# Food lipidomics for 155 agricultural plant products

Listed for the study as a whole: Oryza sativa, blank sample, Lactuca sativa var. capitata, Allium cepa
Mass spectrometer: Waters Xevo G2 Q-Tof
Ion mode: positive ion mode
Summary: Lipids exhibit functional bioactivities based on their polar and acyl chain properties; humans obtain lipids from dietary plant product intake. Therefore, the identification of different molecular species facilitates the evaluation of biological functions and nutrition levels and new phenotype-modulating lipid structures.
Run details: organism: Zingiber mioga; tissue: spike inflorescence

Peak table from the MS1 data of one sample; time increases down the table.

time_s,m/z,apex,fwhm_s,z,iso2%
49,394.2919,1.6e3,13,-,-
49,604.4087,1.5e3,21,-,-
49,686.4688,1.0e3,7,-,-
49,356.2813,9.5e2,15,-,-
49,253.1969,7.7e2,27,-,-
49,270.2011,7.1e2,7,-,-
49,687.4824,6.4e2,7,-,-
49,231.1775,5.2e2,9,-,-
50,395.2823,2.4e3,9,1,-
50,429.2759,2.3e3,25,-,-
50,393.2733,2.0e3,17,-,-
50,503.3566,1.9e3,6,-,-
50,367.2607,1.5e3,4,-,-
50,414.2610,6.8e2,8,-,-
50,265.2139,4.4e2,8,-,-
52,429.2705,2.4e3,14,-,-
52,404.2413,2.3e3,19,-,-
52,281.1892,2.2e3,12,1,-
52,691.4139,1.8e3,9,-,-
52,380.2776,1.5e3,6,-,-
52,422.2903,8.3e2,11,-,-
52,231.1720,7.0e2,9,-,-
52,650.4511,6.9e2,11,-,-
52,556.3081,4.2e2,8,-,-
52,149.0241,4.1e2,12,-,-
53,605.4146,9.5e2,15,-,-
53,406.2504,7.1e2,15,-,-
53,374.2291,5.7e2,17,-,-
55,249.1814,9.0e2,18,-,-
55,361.2259,7.6e2,14,-,-
55,374.2325,6.0e2,26,-,-
58,297.2413,2.5e3,14,-,-
58,305.2113,1.8e3,21,-,-
58,205.1987,4.8e2,8,-,-
58,354.2056,4.5e2,17,-,-
60,416.2456,1.8e3,22,-,-
60,221.1184,1.1e3,10,-,-
60,137.0956,6.6e2,9,-,-
60,319.1905,6.6e2,17,-,-
60,358.1996,5.1e2,27,-,-
